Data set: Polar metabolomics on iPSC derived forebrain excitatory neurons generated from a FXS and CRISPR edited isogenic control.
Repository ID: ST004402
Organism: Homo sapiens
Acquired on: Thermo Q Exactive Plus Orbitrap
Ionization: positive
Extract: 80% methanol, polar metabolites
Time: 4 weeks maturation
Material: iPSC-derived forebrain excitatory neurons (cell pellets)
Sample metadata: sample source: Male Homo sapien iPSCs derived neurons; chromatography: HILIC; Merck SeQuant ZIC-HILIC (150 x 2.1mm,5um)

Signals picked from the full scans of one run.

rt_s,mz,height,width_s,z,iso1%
82,296.051,3.6e4,31,-,-
83,149.074,3.9e4,60,-,-
83,159.121,3.2e4,16,-,-
85,191.054,4.7e4,35,-,-
85,163.133,4.0e4,45,-,-
85,154.050,3.9e4,35,-,-
85,185.092,3.6e4,17,-,-
85,164.930,3.1e4,25,-,-
85,409.271,2.9e4,15,-,-
86,99.092,1.5e5,113,-,-
86,120.102,1.4e5,109,-,-
86,337.296,4.6e4,36,-,-
86,95.086,3.3e4,25,-,-
87,71.061,4.7e4,102,-,-
87,102.055,4.2e4,96,-,-
87,126.074,4.0e4,58,-,-
87,113.035,2.8e4,10,-,-
89,252.025,3.8e4,16,-,-
89,207.088,2.9e4,10,-,-
89,279.101,2.8e4,13,-,-
90,118.082,8.9e4,32,-,-
90,191.085,5.1e4,54,-,-
90,254.175,4.9e4,26,-,-
90,269.211,4.2e4,12,-,-
90,141.139,4.1e4,29,-,-
90,203.093,3.4e4,23,-,-
90,192.124,3.3e4,22,-,-
90,230.139,3.3e4,22,-,-
90,158.986,3.2e4,19,-,-
90,101.060,3.2e4,31,-,-
90,277.095,3.0e4,19,-,-
90,663.453,3.0e4,17,-,-
90,335.196,3.0e4,7,-,-
90,141.085,2.9e4,17,-,-
90,147.092,2.8e4,12,-,-
92,206.154,2.0e5,44,-,-
92,146.118,1.2e5,73,-,-
92,178.061,4.1e4,36,-,-
92,137.090,4.0e4,35,-,-
92,100.087,3.9e4,23,-,-
92,132.089,3.8e4,32,-,-
92,158.040,3.7e4,36,-,-
92,171.076,3.3e4,39,-,-
92,183.078,2.9e4,13,-,-
92,152.093,2.8e4,12,-,-
92,135.055,2.5e4,15,-,-
93,123.075,4.4e4,16,-,-
93,194.137,4.2e4,26,-,-
93,174.055,4.0e4,23,-,-
93,156.113,3.9e4,19,-,-
93,200.093,3.6e4,19,-,-
93,219.124,3.5e4,28,-,-
93,109.040,3.3e4,34,-,-
93,139.061,3.3e4,32,-,-
93,164.118,3.2e4,15,-,-
93,234.149,3.2e4,15,-,-
93,178.086,2.8e4,9,-,-
93,244.119,2.6e4,6,-,-
93,136.112,2.5e4,50,-,-
95,196.133,4.9e4,106,-,-
95,178.130,4.7e4,50,-,-
95,190.097,3.4e4,25,-,-
95,164.071,3.4e4,12,-,-
95,185.092,3.2e4,13,-,-
95,326.280,2.9e4,12,-,-
96,192.102,3.7e4,12,-,-
96,174.149,3.5e4,22,-,-
98,118.091,8.5e4,29,-,-
98,178.116,4.3e4,17,-,-
98,178.035,2.6e4,13,-,-
99,203.184,2.5e4,15,-,-
101,193.002,3.4e4,9,-,-
101,168.946,3.4e4,9,-,-
102,198.124,3.4e4,10,-,-
102,199.108,2.7e4,7,-,-
103,210.196,6.0e4,42,-,-
103,154.061,5.0e4,90,-,-
103,213.123,4.9e4,47,-,-
103,182.118,4.6e4,82,-,-
103,114.111,3.9e4,35,-,-
103,87.100,3.2e4,9,-,-
103,206.118,3.0e4,12,-,-
105,111.092,4.1e5,13,-,-
105,125.082,2.0e5,111,-,-
105,225.131,9.0e4,64,-,-
105,118.082,8.1e4,7,-,-
105,178.114,4.8e4,26,-,-
105,207.157,3.6e4,20,-,-
106,182.190,6.3e4,36,-,-
106,180.129,4.7e4,74,-,-
106,147.080,3.6e4,23,-,-
106,221.074,3.1e4,13,-,-
108,222.116,2.0e5,12,-,-
108,212.106,7.0e4,10,-,-
108,213.094,5.3e4,10,-,-
109,577.519,3.9e5,7,1,42
109,339.289,2.4e5,9,-,-
109,361.273,1.5e5,6,-,-
109,282.279,9.0e4,7,-,-
109,363.289,6.9e4,6,-,-
